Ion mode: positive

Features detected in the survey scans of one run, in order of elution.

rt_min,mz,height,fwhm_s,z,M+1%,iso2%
2.36,146.065,6.7e1,4,-,-,-
2.39,180.070,1.3e2,3,-,-,-
2.42,164.075,8.7e1,2,-,-,-
2.44,358.004,6.1e1,4,-,-,-
2.44,138.059,8.6e1,3,-,-,-
2.47,102.017,3.7e1,3,-,-,-
2.51,127.045,8.7e1,4,-,-,-
2.51,327.050,4.7e1,3,-,-,-
2.51,342.008,3.9e1,3,-,-,-
2.52,461.971,1.2e2,3,-,-,-
2.52,432.009,5.8e1,4,-,-,-
2.52,463.969,5.7e1,3,-,-,-
2.52,311.080,5.4e1,3,-,-,-
2.52,385.111,3.9e1,4,-,-,-
2.52,223.060,3.8e1,4,-,-,-
2.53,310.084,1.2e2,3,-,-,-
2.53,328.093,7.1e1,3,-,-,-
2.53,166.041,5.5e1,3,-,-,-
2.53,118.040,4.1e1,5,-,-,-
2.55,241.061,1.2e2,3,-,-,-
2.55,485.215,3.6e1,3,-,-,-
2.56,167.097,1.2e2,2,-,-,-
2.63,384.119,1.4e2,3,-,-,-
2.64,158.086,1.1e2,5,-,-,-
2.64,358.095,7.2e1,7,-,-,-
2.66,162.059,3.8e1,2,-,-,-
2.70,220.124,9.9e1,3,-,-,-
2.71,130.014,4.4e1,28,-,-,-
2.73,125.027,1.3e2,4,-,-,-
2.73,282.981,6.3e1,4,-,-,-
2.77,102.015,4.1e1,5,-,-,-
2.82,453.062,1.9e2,3,1,34,-
2.82,793.106,8.1e1,2,-,-,-
2.82,220.091,5.0e1,4,-,-,-
2.82,170.106,5.3e1,2,-,-,-
2.82,220.086,4.8e1,4,-,-,-
2.82,292.017,4.4e1,4,-,-,-
2.86,130.011,4.8e1,15,-,-,-
2.86,182.980,4.7e1,5,-,-,-
2.87,130.971,1.3e2,96,-,-,-
2.88,128.955,8.4e1,4,-,-,-
2.88,128.956,9.8e1,68,-,-,-
2.89,102.017,4.2e1,19,-,-,-
2.97,285.000,9.6e1,4,-,-,-
3.06,475.986,6.0e1,3,-,-,-
3.06,342.109,3.8e1,3,-,-,-
3.11,113.968,1.7e2,96,-,-,-
3.11,392.155,6.9e1,2,-,-,-
3.15,334.039,9.6e1,2,-,-,-
3.15,379.069,4.2e1,3,-,-,-
3.15,117.096,3.9e1,3,-,-,-
3.15,349.116,3.7e1,3,-,-,-
3.16,186.963,9.6e1,47,-,-,-
3.18,339.997,7.7e1,3,-,-,-
3.18,423.053,4.9e1,2,-,-,-
3.19,154.992,4.1e1,3,-,-,-
3.20,413.145,6.2e1,3,-,-,-
3.21,154.996,3.9e1,2,-,-,-
3.24,111.023,6.1e1,72,-,-,-
3.26,130.013,5.2e1,29,-,-,-
3.26,154.991,5.1e1,3,-,-,-
3.28,158.008,1.1e2,87,-,-,-
3.32,1011.182,2.0e2,4,1,42,41
3.32,798.128,1.5e2,3,1,40,33
3.32,960.185,1.2e2,3,1,69,-
3.32,234.104,1.2e2,6,-,-,-
3.32,438.125,7.5e1,6,-,-,-
3.32,436.149,6.7e1,4,-,-,-
3.32,748.153,5.5e1,4,-,-,-
3.32,1039.150,4.1e1,4,-,-,-
3.32,942.181,1.8e2,3,1,51,32
3.32,1534.256,1.6e2,3,1,85,-
3.32,1480.340,1.6e2,2,-,-,-
3.32,695.239,1.4e2,2,1,30,28
3.32,1482.329,1.2e2,2,-,-,-
3.32,1400.381,1.1e2,2,-,-,-
3.32,306.033,8.6e1,5,-,-,-
3.32,1004.247,7.6e1,3,-,-,-
3.32,1437.282,7.1e1,2,-,-,-
3.32,418.167,6.2e1,3,-,-,-
3.32,1537.251,6.1e1,2,-,-,-
3.32,1025.175,5.4e1,4,-,-,-
3.32,1402.378,5.2e1,2,-,-,-
3.32,469.071,4.7e1,5,-,-,-
3.33,252.572,1.8e2,2,-,-,-
3.33,623.175,1.7e2,4,-,-,-
3.33,138.132,1.3e2,4,-,-,-
3.33,1355.328,1.2e2,3,-,-,-
3.33,1489.215,1.0e2,3,-,-,-
3.33,1435.287,8.7e1,3,-,-,-
3.33,1490.200,8.3e1,3,1,84,-
3.33,996.094,8.1e1,4,-,-,-
3.33,817.169,7.6e1,3,-,-,-
3.33,414.659,6.5e1,2,-,-,-
3.33,136.117,6.5e1,5,-,-,-
3.33,916.136,6.3e1,3,-,-,-
3.33,1505.259,5.9e1,3,-,-,-
3.33,1504.304,5.5e1,3,-,-,-
3.33,749.160,4.8e1,4,-,-,-
3.33,1454.303,4.2e1,2,-,-,-
3.33,963.191,4.1e1,4,-,-,-
3.33,945.185,4.1e1,3,-,-,-
3.33,283.183,3.8e1,3,-,-,-
3.33,544.225,3.8e1,2,-,-,-
3.33,354.021,3.6e1,4,-,-,-
3.34,204.131,1.5e2,3,1,11,-
3.34,753.086,1.0e2,3,1,56,-
3.34,846.113,4.4e1,3,-,-,-
3.35,550.042,1.4e2,3,-,-,-
3.35,422.030,8.5e1,4,-,-,-
3.36,502.992,1.2e2,5,1,26,-
3.40,111.987,4.1e1,13,-,-,-
3.40,182.978,3.9e1,3,-,-,-
3.42,207.067,1.5e2,5,-,-,-
3.48,249.093,1.9e2,3,-,-,-
3.53,369.129,5.1e1,3,-,-,-
3.55,128.955,8.1e1,4,-,-,-
3.57,102.017,5.2e1,16,-,-,-
3.57,154.995,5.0e1,17,-,-,-
3.59,327.203,3.9e1,4,-,-,-
3.60,186.963,1.1e2,27,-,-,-
3.61,130.013,5.0e1,16,-,-,-
3.66,182.976,5.6e1,4,-,-,-
3.68,369.122,9.8e1,3,1,26,-
3.70,102.015,4.1e1,8,-,-,-
3.72,649.084,4.4e1,2,-,-,-
3.73,440.152,1.0e2,3,-,-,-
3.73,422.142,7.1e1,2,-,-,-
3.74,364.129,1.1e2,3,-,-,-
3.75,154.995,4.8e1,5,-,-,-
3.78,111.984,4.5e1,8,-,-,-
3.81,673.127,2.0e2,2,-,-,-
3.81,487.061,1.7e2,3,-,-,-
3.81,236.139,1.5e2,3,-,-,-
3.81,1059.236,1.2e2,2,-,-,-
3.81,418.174,6.9e1,3,-,-,-
3.81,811.211,6.2e1,3,-,-,-
3.81,373.122,5.9e1,2,-,-,-
3.81,675.131,5.4e1,3,-,-,-
3.81,1058.248,3.9e1,2,-,-,-
3.82,790.280,2.0e2,2,1,35,-
3.82,411.091,1.9e2,4,-,-,-
3.82,800.200,1.6e2,2,2,68,-
3.82,425.090,1.4e2,3,-,-,-
3.82,175.045,1.1e2,3,-,-,-
3.82,378.031,1.1e2,2,-,-,-
3.82,409.116,1.1e2,3,-,-,-
3.82,207.424,9.0e1,2,-,-,-
3.82,602.089,8.6e1,2,-,-,-
3.82,482.059,7.8e1,3,1,29,-
3.82,233.091,7.6e1,2,-,-,-
3.82,174.975,7.0e1,3,-,-,-
3.82,603.102,5.8e1,2,-,-,-
3.82,388.259,5.1e1,2,-,-,-
3.82,994.251,4.7e1,2,-,-,-
3.82,145.053,3.9e1,3,-,-,-
3.82,328.037,3.9e1,4,-,-,-
3.82,662.114,3.7e1,3,-,-,-
3.83,668.112,5.0e1,3,-,-,-
3.84,921.117,1.0e2,2,-,-,-
3.85,533.001,1.9e2,3,-,-,-
3.85,403.117,4.1e1,4,-,-,-
3.86,534.997,7.0e1,4,-,-,-
3.86,382.105,5.3e1,3,-,-,-
3.86,453.042,4.7e1,3,-,-,-
3.86,177.085,4.3e1,3,-,-,-
3.86,531.998,4.3e1,2,-,-,-
3.86,536.995,4.1e1,3,-,-,-
3.86,431.120,4.0e1,3,-,-,-
3.86,452.032,8.8e1,4,-,-,-
3.86,595.170,5.5e1,4,-,-,-
3.87,154.991,5.7e1,7,-,-,-
3.88,428.182,1.0e2,3,-,-,-
3.89,266.131,1.2e2,3,1,16,-
3.89,216.148,6.0e1,4,-,-,-
3.89,562.062,3.8e1,2,-,-,-
3.91,209.162,5.6e1,4,-,-,-
3.93,182.980,4.9e1,5,-,-,-
3.95,741.223,7.5e1,3,1,38,-
3.96,440.045,1.8e2,2,-,-,-
3.96,425.087,1.0e2,3,-,-,-
3.96,386.124,7.0e1,4,-,-,-
3.97,441.049,1.2e2,3,-,-,-
3.97,418.176,8.2e1,4,-,-,-
3.97,224.076,7.7e1,3,-,-,-
3.97,225.084,1.9e2,4,-,-,-
3.98,154.995,6.6e1,14,-,-,-
4.00,538.198,1.3e2,4,-,-,-
4.01,442.135,5.2e1,2,-,-,-
4.01,149.101,3.9e1,3,-,-,-
4.01,189.135,3.9e1,4,-,-,-
4.02,209.160,5.1e1,3,-,-,-
4.03,432.279,5.2e1,5,-,-,-
4.08,757.220,5.7e1,4,1,34,-
4.14,182.979,5.3e1,8,-,-,-
4.15,1344.351,1.7e2,4,1,44,-
4.15,207.070,4.8e1,5,-,-,-
4.17,158.008,1.0e2,59,-,-,-
4.17,325.059,5.7e1,4,-,-,-
4.18,193.057,9.7e1,4,-,-,-
